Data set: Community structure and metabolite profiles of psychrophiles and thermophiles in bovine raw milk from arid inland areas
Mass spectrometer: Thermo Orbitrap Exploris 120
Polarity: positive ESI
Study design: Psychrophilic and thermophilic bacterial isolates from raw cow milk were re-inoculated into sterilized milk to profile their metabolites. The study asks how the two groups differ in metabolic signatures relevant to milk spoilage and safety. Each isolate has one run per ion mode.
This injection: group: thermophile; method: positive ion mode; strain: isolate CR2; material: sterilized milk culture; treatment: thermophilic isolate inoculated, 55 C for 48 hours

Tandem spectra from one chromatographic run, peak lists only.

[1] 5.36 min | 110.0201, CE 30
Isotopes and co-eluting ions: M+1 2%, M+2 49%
ions <- data.frame(peak_mz = c(87.004, 77.999, 42.034, 88.004, 110.020, 97.010, 100.011, 86.006, 99.014, 78.999),
  RelativeIntensity = c(100, 44, 29, 26, 21, 6, 5, 5, 4, 3))

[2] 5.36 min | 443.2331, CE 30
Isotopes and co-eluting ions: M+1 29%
ions <- data.frame(peak_mz = c(443.233, 399.171),
  RelativeIntensity = c(100, 1))

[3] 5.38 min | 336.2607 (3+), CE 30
ions <- data.frame(peak_mz = c(123.117, 340.322, 202.107, 283.264, 193.139, 302.196, 341.326, 540.427, 312.254, 324.218),
  RelativeIntensity = c(100, 95, 63, 58, 44, 40, 22, 18, 17, 15))

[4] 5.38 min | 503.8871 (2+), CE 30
ions <- data.frame(peak_mz = c(340.322, 123.117, 202.108, 341.323, 585.379, 283.264, 284.186, 823.618, 586.380, 402.216),
  RelativeIntensity = c(100, 28, 26, 22, 22, 16, 14, 11, 8, 6))

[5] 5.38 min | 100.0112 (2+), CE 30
ions <- data.frame(peak_mz = c(59.060, 60.044, 142.049, 83.086, 137.694),
  RelativeIntensity = c(100, 10, 6, 6, 5))

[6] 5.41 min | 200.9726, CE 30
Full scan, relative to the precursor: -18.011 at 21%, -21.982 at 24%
ions <- data.frame(peak_mz = c(57.070, 154.043, 81.070, 80.982),
  RelativeIntensity = c(100, 52, 50, 36))

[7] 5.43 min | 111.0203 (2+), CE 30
ions <- data.frame(peak_mz = c(88.503, 100.011, 87.004, 99.512, 88.004, 79.498, 98.512, 91.006, 89.507, 77.999),
  RelativeIntensity = c(100, 60, 58, 48, 46, 36, 32, 32, 29, 27))

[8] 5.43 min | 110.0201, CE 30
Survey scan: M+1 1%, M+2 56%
ions <- data.frame(peak_mz = c(87.004, 77.999, 88.004, 42.034, 110.020, 97.010, 100.011, 78.999, 86.007, 99.014),
  RelativeIntensity = c(100, 44, 29, 28, 23, 7, 5, 4, 4, 4))

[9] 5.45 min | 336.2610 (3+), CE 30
ions <- data.frame(peak_mz = c(123.117, 340.322, 202.108, 283.264, 302.198, 193.140, 312.254, 312.757, 341.327, 145.050),
  RelativeIntensity = c(100, 81, 61, 55, 46, 32, 24, 19, 16, 14))

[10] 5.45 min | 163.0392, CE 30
ions <- data.frame(peak_mz = c(163.039, 163.113, 164.042, 874.468),
  RelativeIntensity = c(100, 9, 7, 3))

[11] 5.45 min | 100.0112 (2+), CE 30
ions <- data.frame(peak_mz = c(59.060, 60.045, 83.085, 55.018, 81.764, 74.911, 81.165, 53.396, 73.440),
  RelativeIntensity = c(100, 11, 4, 3, 3, 3, 3, 3, 2))

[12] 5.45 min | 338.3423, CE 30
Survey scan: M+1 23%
ions <- data.frame(peak_mz = c(97.101, 83.086, 338.344, 57.070, 69.070, 95.086, 55.054, 81.070, 72.081, 121.101),
  RelativeIntensity = c(100, 89, 87, 77, 70, 62, 55, 50, 50, 49))

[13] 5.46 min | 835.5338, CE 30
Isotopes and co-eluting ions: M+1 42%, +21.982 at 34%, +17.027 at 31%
ions <- data.frame(peak_mz = c(95.086, 575.504, 652.601, 109.102, 184.074, 671.466, 209.896),
  RelativeIntensity = c(100, 93, 63, 45, 42, 31, 27))

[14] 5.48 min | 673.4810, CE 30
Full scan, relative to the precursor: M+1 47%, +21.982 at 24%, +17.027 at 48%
ions <- data.frame(peak_mz = c(95.086, 81.070, 575.508, 109.101, 337.274, 83.086, 184.074, 311.933, 71.054, 77.990),
  RelativeIntensity = c(100, 94, 88, 82, 62, 53, 42, 40, 36, 32))

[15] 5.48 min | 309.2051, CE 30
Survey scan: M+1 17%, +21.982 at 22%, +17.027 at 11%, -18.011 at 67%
ions <- data.frame(peak_mz = c(309.203, 81.070, 95.086, 113.060, 87.083),
  RelativeIntensity = c(100, 91, 64, 60, 45))

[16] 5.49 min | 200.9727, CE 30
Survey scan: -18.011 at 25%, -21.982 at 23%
ions <- data.frame(peak_mz = c(154.043, 156.039, 145.927, 48.049, 77.009, 134.848, 137.856, 141.027),
  RelativeIntensity = c(100, 95, 83, 68, 65, 62, 61, 54))

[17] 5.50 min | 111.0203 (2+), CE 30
ions <- data.frame(peak_mz = c(88.503, 100.011, 87.004, 88.004, 99.512, 79.498, 91.006, 98.512, 77.999, 89.507),
  RelativeIntensity = c(100, 60, 48, 45, 44, 32, 30, 24, 21, 20))

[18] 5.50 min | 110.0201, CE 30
ions <- data.frame(peak_mz = c(87.004, 77.999, 88.004, 42.034, 110.020, 97.010, 100.011, 86.006, 96.009, 99.013),
  RelativeIntensity = c(100, 42, 34, 27, 25, 8, 6, 4, 4, 3))

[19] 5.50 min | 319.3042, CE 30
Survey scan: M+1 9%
ions <- data.frame(peak_mz = c(60.044, 282.279, 300.290, 283.283, 301.294, 56.050, 270.279, 57.070, 61.048, 264.269),
  RelativeIntensity = c(100, 18, 10, 8, 5, 5, 4, 4, 3, 3))

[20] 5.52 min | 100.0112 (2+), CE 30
ions <- data.frame(peak_mz = c(59.060, 60.044, 55.054, 72.045, 160.033, 55.299, 135.773, 64.474, 55.018, 45.873),
  RelativeIntensity = c(100, 9, 4, 3, 3, 3, 3, 3, 3, 3))

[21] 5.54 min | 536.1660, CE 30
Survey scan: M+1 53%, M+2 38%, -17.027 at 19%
ions <- data.frame(peak_mz = c(299.062, 167.056, 344.977, 281.052, 149.045, 300.063, 73.047, 114.073, 223.065, 415.039),
  RelativeIntensity = c(100, 29, 24, 23, 20, 20, 15, 12, 12, 12))

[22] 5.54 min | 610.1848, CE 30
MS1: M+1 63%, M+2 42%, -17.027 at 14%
ions <- data.frame(peak_mz = c(355.070, 285.010, 299.062, 239.095, 114.073, 91.057, 221.085, 418.996, 356.071, 73.047),
  RelativeIntensity = c(100, 69, 49, 46, 46, 37, 28, 24, 22, 21))

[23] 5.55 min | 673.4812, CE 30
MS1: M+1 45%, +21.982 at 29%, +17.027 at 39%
ions <- data.frame(peak_mz = c(95.086, 81.070, 575.503, 313.275, 255.232, 184.075, 155.011, 109.101, 71.086, 263.236),
  RelativeIntensity = c(100, 94, 83, 69, 46, 43, 38, 36, 36, 35))

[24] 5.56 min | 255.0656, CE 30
ions <- data.frame(peak_mz = c(255.066, 218.756, 125.982),
  RelativeIntensity = c(100, 10, 8))

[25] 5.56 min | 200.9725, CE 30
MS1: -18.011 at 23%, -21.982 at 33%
ions <- data.frame(peak_mz = c(154.042, 102.092, 173.053, 57.070),
  RelativeIntensity = c(100, 90, 80, 78))

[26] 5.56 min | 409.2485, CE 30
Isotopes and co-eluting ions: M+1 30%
ions <- data.frame(peak_mz = c(409.250, 340.178, 325.150, 235.901, 130.907),
  RelativeIntensity = c(100, 6, 4, 3, 3))

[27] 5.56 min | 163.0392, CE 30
ions <- data.frame(peak_mz = c(163.039, 164.043, 1938.632, 440.736, 455.683, 425.537, 413.930, 303.237, 364.613),
  RelativeIntensity = c(100, 8, 5, 5, 4, 4, 4, 4, 4))

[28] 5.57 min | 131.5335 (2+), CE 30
ions <- data.frame(peak_mz = c(99.512, 111.020, 88.004, 86.097, 100.510, 90.507, 89.002, 112.018, 97.010, 96.515),
  RelativeIntensity = c(100, 57, 44, 42, 28, 25, 14, 12, 11, 8))

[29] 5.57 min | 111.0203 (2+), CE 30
ions <- data.frame(peak_mz = c(88.503, 100.011, 99.512, 88.004, 87.004, 79.498, 91.006, 98.512, 77.999, 111.020),
  RelativeIntensity = c(100, 58, 45, 44, 42, 32, 26, 22, 19, 18))

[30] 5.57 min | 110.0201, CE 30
ions <- data.frame(peak_mz = c(87.004, 77.999, 88.004, 42.034, 110.020, 97.010, 100.011, 78.999, 99.013, 86.006),
  RelativeIntensity = c(100, 41, 39, 29, 26, 10, 7, 5, 4, 4))

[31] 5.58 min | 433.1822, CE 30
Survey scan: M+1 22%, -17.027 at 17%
ions <- data.frame(peak_mz = c(250.072, 278.067, 266.066, 282.097, 204.029, 338.089, 224.092, 222.041, 297.113, 303.214),
  RelativeIntensity = c(100, 80, 78, 68, 60, 60, 48, 48, 43, 40))

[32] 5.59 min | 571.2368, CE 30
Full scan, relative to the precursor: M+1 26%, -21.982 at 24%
ions <- data.frame(peak_mz = c(571.234, 295.116, 385.147, 381.152, 299.110, 281.099, 184.074, 209.079, 195.063, 467.190),
  RelativeIntensity = c(100, 77, 56, 54, 44, 43, 38, 38, 33, 31))

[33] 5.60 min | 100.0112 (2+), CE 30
ions <- data.frame(peak_mz = c(59.060, 60.044, 83.086, 72.044),
  RelativeIntensity = c(100, 11, 4, 3))

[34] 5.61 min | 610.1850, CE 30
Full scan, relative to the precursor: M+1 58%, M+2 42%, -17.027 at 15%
ions <- data.frame(peak_mz = c(355.071, 285.010, 239.095, 299.062, 114.074, 91.057, 418.996, 221.085, 167.056, 73.047),
  RelativeIntensity = c(100, 74, 51, 47, 41, 36, 26, 25, 23, 20))

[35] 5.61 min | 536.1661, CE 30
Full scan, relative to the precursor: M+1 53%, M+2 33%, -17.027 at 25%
ions <- data.frame(peak_mz = c(299.062, 149.045, 167.056, 281.052, 344.977, 359.030, 73.047, 300.062, 415.040, 91.058),
  RelativeIntensity = c(100, 27, 25, 21, 20, 14, 12, 11, 10, 9))

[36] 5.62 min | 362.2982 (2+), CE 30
ions <- data.frame(peak_mz = c(340.322, 283.263, 202.108, 312.254, 123.117, 312.756, 85.065, 583.469, 341.326, 302.197),
  RelativeIntensity = c(100, 74, 69, 56, 40, 27, 25, 24, 23, 23))

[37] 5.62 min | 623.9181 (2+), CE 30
ions <- data.frame(peak_mz = c(184.074, 647.433, 760.507, 423.865, 235.811),
  RelativeIntensity = c(100, 45, 36, 33, 29))

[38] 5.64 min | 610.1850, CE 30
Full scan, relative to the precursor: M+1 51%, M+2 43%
ions <- data.frame(peak_mz = c(355.070, 285.010, 73.047, 239.095, 91.058, 299.063, 356.070, 167.055, 286.012, 221.085),
  RelativeIntensity = c(100, 81, 69, 53, 51, 48, 47, 29, 28, 26))

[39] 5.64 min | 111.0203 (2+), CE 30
ions <- data.frame(peak_mz = c(88.503, 100.011, 99.512, 88.004, 87.004, 79.498, 91.006, 111.020, 98.512, 77.999),
  RelativeIntensity = c(100, 63, 43, 41, 36, 34, 33, 23, 19, 17))

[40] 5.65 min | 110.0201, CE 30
ions <- data.frame(peak_mz = c(87.004, 77.999, 88.004, 42.034, 110.020, 97.010, 100.011, 99.013, 78.999, 86.006),
  RelativeIntensity = c(100, 43, 39, 29, 26, 10, 7, 4, 4, 4))

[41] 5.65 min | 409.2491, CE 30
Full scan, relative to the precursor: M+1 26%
ions <- data.frame(peak_mz = c(409.250, 340.177, 273.125, 184.074, 339.169, 57.939, 95.085),
  RelativeIntensity = c(100, 7, 4, 4, 3, 2, 2))

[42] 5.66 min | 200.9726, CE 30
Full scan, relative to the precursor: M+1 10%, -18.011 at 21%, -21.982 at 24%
ions <- data.frame(peak_mz = c(154.042, 84.269, 67.810, 105.580, 168.165, 63.108, 171.668, 59.634, 73.507),
  RelativeIntensity = c(100, 65, 48, 47, 45, 43, 43, 42, 41))

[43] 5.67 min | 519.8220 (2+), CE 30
ions <- data.frame(peak_mz = c(184.073, 460.253, 299.062, 159.093, 167.057, 344.976, 171.115, 130.066, 149.046, 452.289),
  RelativeIntensity = c(100, 66, 65, 65, 34, 26, 24, 22, 22, 22))

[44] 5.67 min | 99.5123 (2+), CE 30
ions <- data.frame(peak_mz = c(59.060, 101.071, 60.045, 57.674, 60.784, 76.320),
  RelativeIntensity = c(100, 26, 12, 5, 5, 5))

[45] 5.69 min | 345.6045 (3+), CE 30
ions <- data.frame(peak_mz = c(368.355, 123.117, 202.108, 311.295, 302.196, 193.140, 369.355, 326.268, 568.460, 324.214),
  RelativeIntensity = c(100, 79, 70, 50, 44, 41, 28, 20, 19, 17))

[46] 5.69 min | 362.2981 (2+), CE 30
ions <- data.frame(peak_mz = c(102.091, 340.321, 123.117, 283.264, 302.197, 341.325, 540.426, 81.070, 284.267, 441.333),
  RelativeIntensity = c(100, 74, 52, 43, 40, 16, 16, 13, 9, 8))

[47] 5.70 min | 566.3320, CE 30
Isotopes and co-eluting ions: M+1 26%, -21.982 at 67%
ions <- data.frame(peak_mz = c(566.332, 538.337, 62.927, 539.346),
  RelativeIntensity = c(100, 4, 4, 2))

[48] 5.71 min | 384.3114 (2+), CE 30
ions <- data.frame(peak_mz = c(146.118, 340.321, 123.117, 346.223, 283.263, 184.074, 81.070, 341.325, 102.092, 264.271),
  RelativeIntensity = c(100, 93, 80, 71, 69, 38, 35, 31, 27, 18))

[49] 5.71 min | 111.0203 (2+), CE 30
ions <- data.frame(peak_mz = c(88.503, 100.011, 99.512, 88.004, 79.498, 91.006, 87.004, 111.020, 98.512, 77.999),
  RelativeIntensity = c(100, 66, 46, 42, 36, 34, 30, 22, 16, 14))

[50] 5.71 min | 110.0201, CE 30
ions <- data.frame(peak_mz = c(87.004, 88.004, 77.999, 42.034, 110.020, 97.010, 100.011, 96.009, 78.999, 86.007),
  RelativeIntensity = c(100, 47, 39, 29, 26, 12, 8, 4, 4, 4))

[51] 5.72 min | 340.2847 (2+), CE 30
ions <- data.frame(peak_mz = c(258.170, 283.263, 123.117, 102.092, 81.070, 397.306, 140.144, 380.280, 95.086, 259.176),
  RelativeIntensity = c(100, 88, 65, 23, 20, 17, 17, 15, 12, 11))

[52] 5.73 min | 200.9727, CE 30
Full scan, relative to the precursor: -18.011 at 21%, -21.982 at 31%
ions <- data.frame(peak_mz = c(154.042, 159.117, 58.616, 80.667),
  RelativeIntensity = c(100, 67, 61, 53))

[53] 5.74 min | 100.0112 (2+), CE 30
ions <- data.frame(peak_mz = c(59.060, 60.045, 111.381, 83.086, 111.533, 158.383, 75.232, 151.414, 72.131),
  RelativeIntensity = c(100, 15, 5, 5, 5, 5, 4, 4, 4))

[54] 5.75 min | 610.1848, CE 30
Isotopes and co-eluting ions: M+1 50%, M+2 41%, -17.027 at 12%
ions <- data.frame(peak_mz = c(73.047, 285.010, 355.070, 357.068, 356.072, 91.057, 299.061, 287.007, 239.096, 221.085),
  RelativeIntensity = c(100, 83, 72, 69, 68, 64, 54, 48, 45, 43))

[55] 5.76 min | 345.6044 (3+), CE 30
ions <- data.frame(peak_mz = c(123.117, 368.353, 202.108, 311.295, 302.196, 193.139, 326.270, 369.355, 611.495, 312.299),
  RelativeIntensity = c(100, 96, 61, 47, 44, 43, 25, 20, 15, 12))

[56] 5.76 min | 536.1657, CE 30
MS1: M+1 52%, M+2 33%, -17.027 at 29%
ions <- data.frame(peak_mz = c(299.062, 344.977, 149.045, 167.056, 281.052, 300.063, 415.039, 73.047, 359.029, 91.057),
  RelativeIntensity = c(100, 35, 32, 32, 31, 20, 18, 17, 15, 15))

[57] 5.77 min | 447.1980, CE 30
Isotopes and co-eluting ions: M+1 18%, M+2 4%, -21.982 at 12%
ions <- data.frame(peak_mz = c(264.087, 296.116, 252.052, 280.082, 268.049, 121.956, 251.849),
  RelativeIntensity = c(100, 79, 68, 62, 56, 52, 45))

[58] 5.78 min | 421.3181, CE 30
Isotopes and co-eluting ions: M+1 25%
ions <- data.frame(peak_mz = c(376.260, 377.263),
  RelativeIntensity = c(100, 17))

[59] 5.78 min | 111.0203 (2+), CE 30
ions <- data.frame(peak_mz = c(88.503, 100.011, 99.512, 88.004, 79.498, 91.006, 87.004, 111.020, 98.512, 89.507),
  RelativeIntensity = c(100, 66, 43, 41, 30, 28, 26, 20, 15, 13))

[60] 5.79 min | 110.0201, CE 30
ions <- data.frame(peak_mz = c(110.020, 87.004, 88.004, 42.034, 77.999, 100.011, 91.006, 97.010, 98.014, 99.013),
  RelativeIntensity = c(100, 37, 21, 19, 17, 8, 6, 5, 3, 3))

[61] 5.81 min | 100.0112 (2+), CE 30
ions <- data.frame(peak_mz = c(59.060, 60.044, 83.086, 55.054, 74.769, 101.812, 97.930, 56.832),
  RelativeIntensity = c(100, 12, 5, 3, 2, 2, 2, 2))

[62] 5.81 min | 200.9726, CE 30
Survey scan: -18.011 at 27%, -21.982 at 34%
ions <- data.frame(peak_mz = c(154.043, 145.101, 58.999),
  RelativeIntensity = c(100, 61, 54))

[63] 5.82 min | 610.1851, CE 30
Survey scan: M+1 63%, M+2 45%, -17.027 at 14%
ions <- data.frame(peak_mz = c(355.070, 285.010, 299.062, 239.095, 114.073, 91.057, 418.996, 221.085, 73.047, 167.055),
  RelativeIntensity = c(100, 72, 47, 45, 37, 36, 26, 24, 22, 21))

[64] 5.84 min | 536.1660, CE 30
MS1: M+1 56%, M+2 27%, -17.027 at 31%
ions <- data.frame(peak_mz = c(299.062, 149.045, 167.056, 281.052, 344.977, 300.064, 415.038, 359.030, 73.047, 91.058),
  RelativeIntensity = c(100, 37, 29, 27, 24, 18, 17, 17, 14, 13))

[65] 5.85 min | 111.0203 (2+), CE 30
ions <- data.frame(peak_mz = c(88.503, 100.011, 99.512, 88.004, 79.498, 91.006, 87.004, 111.020, 98.512, 100.510),
  RelativeIntensity = c(100, 66, 44, 40, 30, 29, 23, 19, 14, 12))

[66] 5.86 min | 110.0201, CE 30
ions <- data.frame(peak_mz = c(110.020, 87.004, 88.004, 42.034, 77.999, 100.011, 91.006, 97.010, 98.014, 99.013),
  RelativeIntensity = c(100, 38, 23, 21, 16, 9, 6, 6, 3, 3))

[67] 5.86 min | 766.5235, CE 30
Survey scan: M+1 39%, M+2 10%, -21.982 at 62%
ions <- data.frame(peak_mz = c(437.194, 438.199, 184.074, 195.004, 479.704, 80.878),
  RelativeIntensity = c(100, 15, 3, 3, 2, 2))

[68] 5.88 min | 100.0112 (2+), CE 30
ions <- data.frame(peak_mz = c(59.060, 60.045, 72.045, 83.086, 55.054),
  RelativeIntensity = c(100, 12, 3, 2, 2))

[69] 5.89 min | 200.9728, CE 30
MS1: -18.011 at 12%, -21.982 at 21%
ions <- data.frame(peak_mz = c(145.102, 154.041, 108.144, 93.016),
  RelativeIntensity = c(100, 99, 54, 53))

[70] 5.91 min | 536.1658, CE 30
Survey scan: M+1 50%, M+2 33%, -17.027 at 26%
ions <- data.frame(peak_mz = c(299.062, 149.045, 281.053, 167.055, 344.978, 300.063, 73.047, 359.028, 415.038, 91.057),
  RelativeIntensity = c(100, 33, 26, 26, 23, 15, 15, 15, 14, 10))

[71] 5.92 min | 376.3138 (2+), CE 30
ions <- data.frame(peak_mz = c(368.353, 311.295, 202.108, 123.117, 326.269, 302.195, 369.355, 85.065, 326.772, 184.134),
  RelativeIntensity = c(100, 68, 67, 39, 37, 30, 26, 22, 21, 19))

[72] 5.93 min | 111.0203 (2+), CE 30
ions <- data.frame(peak_mz = c(88.503, 100.011, 99.512, 88.004, 91.006, 79.498, 111.020, 87.004, 98.512, 100.510),
  RelativeIntensity = c(100, 66, 44, 42, 32, 31, 23, 21, 13, 13))

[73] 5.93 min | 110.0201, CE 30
ions <- data.frame(peak_mz = c(87.004, 88.004, 77.999, 42.034, 110.020, 97.010, 100.011, 91.006, 78.999, 98.014),
  RelativeIntensity = c(100, 65, 43, 37, 27, 16, 14, 7, 7, 6))

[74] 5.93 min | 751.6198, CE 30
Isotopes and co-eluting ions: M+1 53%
ions <- data.frame(peak_mz = c(368.353, 184.170, 369.355, 751.621, 202.108, 302.197, 651.529, 311.295, 394.367, 324.218),
  RelativeIntensity = c(100, 18, 14, 13, 12, 11, 11, 10, 6, 5))

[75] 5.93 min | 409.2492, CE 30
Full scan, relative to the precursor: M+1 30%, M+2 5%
ions <- data.frame(peak_mz = c(409.250, 340.177, 339.168, 325.155, 275.092, 297.123, 274.109, 324.146, 273.124, 206.105),
  RelativeIntensity = c(100, 8, 7, 4, 3, 3, 2, 2, 2, 2))

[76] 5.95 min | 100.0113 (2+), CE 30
ions <- data.frame(peak_mz = c(59.060, 60.044, 83.086, 55.054),
  RelativeIntensity = c(100, 12, 4, 3))

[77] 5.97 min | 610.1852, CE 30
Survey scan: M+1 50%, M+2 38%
ions <- data.frame(peak_mz = c(355.071, 285.010, 299.062, 239.095, 91.057, 73.047, 114.074, 221.085, 418.996, 356.071),
  RelativeIntensity = c(100, 73, 45, 42, 40, 35, 30, 28, 25, 20))

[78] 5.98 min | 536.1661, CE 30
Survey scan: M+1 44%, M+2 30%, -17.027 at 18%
ions <- data.frame(peak_mz = c(299.062, 149.045, 167.055, 281.050, 344.977, 300.063, 73.047, 415.038, 359.030, 91.058),
  RelativeIntensity = c(100, 30, 22, 21, 20, 17, 16, 14, 10, 10))

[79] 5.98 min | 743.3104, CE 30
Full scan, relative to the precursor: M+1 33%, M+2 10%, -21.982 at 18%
ions <- data.frame(peak_mz = c(281.101, 381.151, 367.136, 743.305, 467.188, 295.117, 385.149, 553.227, 471.184, 184.074),
  RelativeIntensity = c(100, 78, 71, 69, 65, 59, 58, 51, 47, 44))

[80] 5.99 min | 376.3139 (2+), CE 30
ions <- data.frame(peak_mz = c(102.091, 368.353, 123.117, 311.295, 302.196, 369.356, 568.458, 81.070, 312.298, 441.333),
  RelativeIntensity = c(100, 88, 54, 47, 43, 20, 17, 15, 9, 9))

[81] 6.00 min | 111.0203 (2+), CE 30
ions <- data.frame(peak_mz = c(88.503, 100.011, 99.512, 88.004, 79.498, 91.006, 111.020, 87.004, 100.510, 98.512),
  RelativeIntensity = c(100, 69, 46, 40, 33, 32, 25, 20, 13, 12))

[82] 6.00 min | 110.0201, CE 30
ions <- data.frame(peak_mz = c(87.004, 88.004, 77.999, 42.034, 110.020, 97.010, 100.011, 78.999, 98.014, 89.008),
  RelativeIntensity = c(100, 68, 39, 36, 31, 17, 15, 8, 8, 6))

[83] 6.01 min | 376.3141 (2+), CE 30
ions <- data.frame(peak_mz = c(102.091, 368.353, 123.117, 311.295, 302.196, 369.356, 81.070, 312.298, 568.459, 303.200),
  RelativeIntensity = c(100, 66, 46, 35, 29, 28, 13, 12, 12, 10))

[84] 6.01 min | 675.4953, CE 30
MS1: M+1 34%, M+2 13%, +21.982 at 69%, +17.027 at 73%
ions <- data.frame(peak_mz = c(184.074, 95.086, 577.521, 83.086, 109.101, 81.070, 313.273, 339.290, 97.101, 239.231),
  RelativeIntensity = c(100, 84, 67, 57, 52, 44, 40, 32, 31, 28))

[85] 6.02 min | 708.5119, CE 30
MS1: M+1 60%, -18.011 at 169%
ions <- data.frame(peak_mz = c(495.267, 551.330, 496.270, 607.394, 552.335, 439.202, 608.396, 495.360, 440.207, 184.073),
  RelativeIntensity = c(100, 55, 19, 15, 15, 13, 5, 3, 3, 2))

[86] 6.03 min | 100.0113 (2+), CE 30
ions <- data.frame(peak_mz = c(59.060, 60.044, 55.054, 83.086),
  RelativeIntensity = c(100, 10, 4, 3))

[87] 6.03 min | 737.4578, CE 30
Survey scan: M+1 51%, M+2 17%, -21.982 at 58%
ions <- data.frame(peak_mz = c(737.458, 81.942, 709.462, 184.074, 82.053, 319.942, 720.428, 465.273, 126.038),
  RelativeIntensity = c(100, 4, 4, 2, 2, 1, 1, 1, 1))

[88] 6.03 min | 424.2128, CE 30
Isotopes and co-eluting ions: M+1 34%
ions <- data.frame(peak_mz = c(272.092, 274.108, 424.211, 133.101, 273.098, 406.202, 271.108, 59.049, 69.070, 408.158),
  RelativeIntensity = c(100, 41, 35, 35, 10, 6, 5, 5, 4, 4))

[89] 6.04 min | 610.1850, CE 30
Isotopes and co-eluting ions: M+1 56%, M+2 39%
ions <- data.frame(peak_mz = c(355.070, 285.010, 73.047, 299.062, 239.095, 91.057, 221.085, 149.045, 418.995, 356.071),
  RelativeIntensity = c(100, 75, 52, 45, 38, 30, 27, 23, 19, 18))

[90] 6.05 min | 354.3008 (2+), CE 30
ions <- data.frame(peak_mz = c(258.170, 311.296, 368.354, 123.117, 103.076, 140.144, 81.070, 308.902, 102.092, 285.010),
  RelativeIntensity = c(100, 82, 78, 55, 28, 27, 25, 23, 23, 21))

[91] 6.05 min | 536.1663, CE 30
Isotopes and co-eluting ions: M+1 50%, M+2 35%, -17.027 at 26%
ions <- data.frame(peak_mz = c(299.062, 167.056, 344.977, 149.045, 281.051, 300.063, 415.037, 190.072, 114.074, 359.030),
  RelativeIntensity = c(100, 27, 20, 20, 20, 17, 15, 14, 14, 14))

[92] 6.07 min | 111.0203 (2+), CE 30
ions <- data.frame(peak_mz = c(88.503, 100.011, 99.512, 88.004, 91.006, 79.498, 111.020, 87.004, 98.512, 100.510),
  RelativeIntensity = c(100, 65, 47, 44, 33, 30, 23, 23, 12, 12))

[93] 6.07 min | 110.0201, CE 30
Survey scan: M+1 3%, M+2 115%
ions <- data.frame(peak_mz = c(87.004, 88.004, 42.034, 77.999, 110.020, 97.010, 100.011, 98.014, 91.006, 78.999),
  RelativeIntensity = c(100, 65, 36, 31, 30, 17, 14, 9, 8, 7))

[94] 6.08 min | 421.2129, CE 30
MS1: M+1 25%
ions <- data.frame(peak_mz = c(352.143, 421.210, 337.119, 338.126, 353.149, 57.070, 109.102, 187.095, 266.256, 295.079),
  RelativeIntensity = c(100, 100, 72, 34, 22, 10, 10, 7, 7, 7))

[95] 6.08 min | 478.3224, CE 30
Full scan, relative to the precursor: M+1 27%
ions <- data.frame(peak_mz = c(478.322, 53.148, 337.274, 86.096),
  RelativeIntensity = c(100, 4, 1, 1))

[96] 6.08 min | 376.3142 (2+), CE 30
ions <- data.frame(peak_mz = c(102.092, 368.353, 311.295, 123.117, 302.197, 369.357, 81.070, 568.458, 505.329, 318.817),
  RelativeIntensity = c(100, 89, 40, 38, 37, 18, 17, 14, 10, 10))

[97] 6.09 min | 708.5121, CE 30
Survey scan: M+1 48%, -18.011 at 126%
ions <- data.frame(peak_mz = c(495.266, 551.329, 496.270, 607.392, 439.204, 552.334, 184.074, 608.393, 440.209, 663.460),
  RelativeIntensity = c(100, 61, 20, 18, 17, 13, 5, 4, 3, 3))

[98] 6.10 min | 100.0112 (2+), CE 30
ions <- data.frame(peak_mz = c(59.060, 60.044, 83.086, 55.054, 83.013, 55.018),
  RelativeIntensity = c(100, 13, 4, 4, 3, 2))

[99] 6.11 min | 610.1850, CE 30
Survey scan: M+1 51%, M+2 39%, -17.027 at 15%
ions <- data.frame(peak_mz = c(355.071, 285.010, 73.047, 299.062, 239.096, 91.058, 221.084, 149.045, 356.072, 167.056),
  RelativeIntensity = c(100, 71, 52, 52, 39, 36, 26, 22, 18, 17))

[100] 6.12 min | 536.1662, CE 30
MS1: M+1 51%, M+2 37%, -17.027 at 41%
ions <- data.frame(peak_mz = c(299.062, 149.045, 344.977, 167.056, 281.051, 300.063, 73.047, 415.037, 239.095, 91.058),
  RelativeIntensity = c(100, 30, 26, 23, 21, 15, 15, 14, 10, 10))

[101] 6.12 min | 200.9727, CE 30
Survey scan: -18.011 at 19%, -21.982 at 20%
ions <- data.frame(peak_mz = c(154.042, 159.118, 145.102, 110.137),
  RelativeIntensity = c(100, 47, 40, 36))

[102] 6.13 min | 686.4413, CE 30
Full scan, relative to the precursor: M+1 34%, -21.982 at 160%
ions <- data.frame(peak_mz = c(686.440, 187.112, 361.026, 188.116, 359.031, 73.047, 269.192, 360.028, 225.042, 270.194),
  RelativeIntensity = c(100, 15, 4, 4, 3, 3, 3, 2, 1, 1))

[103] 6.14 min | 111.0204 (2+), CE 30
ions <- data.frame(peak_mz = c(88.503, 100.011, 99.512, 88.004, 91.006, 79.498, 87.004, 111.020, 98.512, 89.507),
  RelativeIntensity = c(100, 69, 53, 47, 37, 35, 32, 30, 20, 17))

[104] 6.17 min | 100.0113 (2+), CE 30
ions <- data.frame(peak_mz = c(59.060, 60.045, 83.085, 55.054, 55.018),
  RelativeIntensity = c(100, 10, 5, 2, 2))

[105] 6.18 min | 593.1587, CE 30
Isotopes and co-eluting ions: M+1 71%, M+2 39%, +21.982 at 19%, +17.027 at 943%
ions <- data.frame(peak_mz = c(184.074, 533.254, 73.047, 199.148, 355.071, 285.010, 91.057, 394.208, 456.112, 438.211),
  RelativeIntensity = c(100, 63, 57, 42, 40, 37, 34, 18, 17, 17))

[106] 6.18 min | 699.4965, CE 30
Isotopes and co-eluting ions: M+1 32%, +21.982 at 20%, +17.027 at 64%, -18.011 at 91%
ions <- data.frame(peak_mz = c(81.070, 95.086, 109.102, 601.520, 184.074, 339.291, 83.086, 121.102, 265.252, 337.274),
  RelativeIntensity = c(100, 97, 88, 70, 59, 43, 42, 39, 39, 34))

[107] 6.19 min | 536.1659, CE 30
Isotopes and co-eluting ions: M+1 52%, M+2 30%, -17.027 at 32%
ions <- data.frame(peak_mz = c(299.062, 149.045, 167.056, 344.977, 281.052, 300.062, 415.037, 359.030, 73.047, 91.057),
  RelativeIntensity = c(100, 25, 24, 24, 22, 19, 15, 11, 11, 10))

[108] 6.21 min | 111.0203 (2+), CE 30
ions <- data.frame(peak_mz = c(88.503, 100.011, 99.512, 111.020, 87.004, 88.004, 91.006, 98.512, 89.507, 79.498),
  RelativeIntensity = c(100, 89, 72, 59, 54, 53, 44, 41, 33, 32))

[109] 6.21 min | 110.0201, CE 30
ions <- data.frame(peak_mz = c(87.004, 77.999, 110.020, 88.004, 42.034, 97.010, 98.014, 100.011, 89.008, 96.010),
  RelativeIntensity = c(100, 39, 34, 33, 29, 9, 9, 5, 4, 4))

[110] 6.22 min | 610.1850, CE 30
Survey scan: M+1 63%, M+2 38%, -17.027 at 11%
ions <- data.frame(peak_mz = c(355.071, 285.010, 73.047, 299.062, 239.095, 91.057, 221.085, 356.071, 418.996, 149.045),
  RelativeIntensity = c(100, 69, 46, 45, 43, 34, 26, 20, 20, 20))

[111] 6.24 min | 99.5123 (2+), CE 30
ions <- data.frame(peak_mz = c(59.060, 101.071, 60.045, 83.086, 55.018, 176.941, 55.055, 104.851, 69.422, 53.913),
  RelativeIntensity = c(100, 15, 10, 5, 4, 4, 4, 3, 3, 3))

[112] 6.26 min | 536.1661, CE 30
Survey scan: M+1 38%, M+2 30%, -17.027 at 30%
ions <- data.frame(peak_mz = c(299.062, 149.045, 281.051, 344.977, 167.056, 300.064, 73.047, 415.037, 359.029, 91.057),
  RelativeIntensity = c(100, 30, 30, 27, 24, 18, 18, 16, 11, 10))

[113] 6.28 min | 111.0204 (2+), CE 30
ions <- data.frame(peak_mz = c(88.503, 87.004, 100.011, 99.512, 98.512, 111.020, 88.004, 89.507, 91.006, 77.999),
  RelativeIntensity = c(100, 93, 85, 77, 67, 58, 56, 44, 43, 38))

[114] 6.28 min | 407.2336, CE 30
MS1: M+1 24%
ions <- data.frame(peak_mz = c(338.163, 407.235, 253.000, 323.139, 252.007, 339.167, 363.167, 184.074, 251.004, 360.325),
  RelativeIntensity = c(100, 66, 46, 29, 12, 12, 10, 10, 8, 7))

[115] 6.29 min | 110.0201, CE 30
ions <- data.frame(peak_mz = c(87.004, 77.999, 110.020, 42.034, 88.004, 98.014, 89.008, 97.010, 99.014, 86.007),
  RelativeIntensity = c(100, 42, 34, 26, 20, 8, 5, 5, 4, 4))

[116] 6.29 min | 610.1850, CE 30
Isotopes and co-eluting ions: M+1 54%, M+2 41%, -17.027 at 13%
ions <- data.frame(peak_mz = c(355.071, 285.010, 299.062, 73.047, 239.095, 91.058, 221.085, 356.071, 418.996, 114.074),
  RelativeIntensity = c(100, 76, 45, 45, 45, 33, 28, 22, 20, 19))

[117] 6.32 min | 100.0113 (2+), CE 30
ions <- data.frame(peak_mz = c(59.060, 60.045, 90.941, 51.981, 68.818, 85.902, 155.888, 86.832, 92.813, 61.751),
  RelativeIntensity = c(100, 8, 3, 3, 3, 3, 3, 3, 3, 2))

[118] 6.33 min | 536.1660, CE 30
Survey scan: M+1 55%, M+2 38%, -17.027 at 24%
ions <- data.frame(peak_mz = c(299.062, 149.045, 167.056, 344.977, 281.052, 415.037, 73.047, 300.063, 359.029, 239.095),
  RelativeIntensity = c(100, 33, 30, 26, 21, 18, 16, 16, 14, 10))
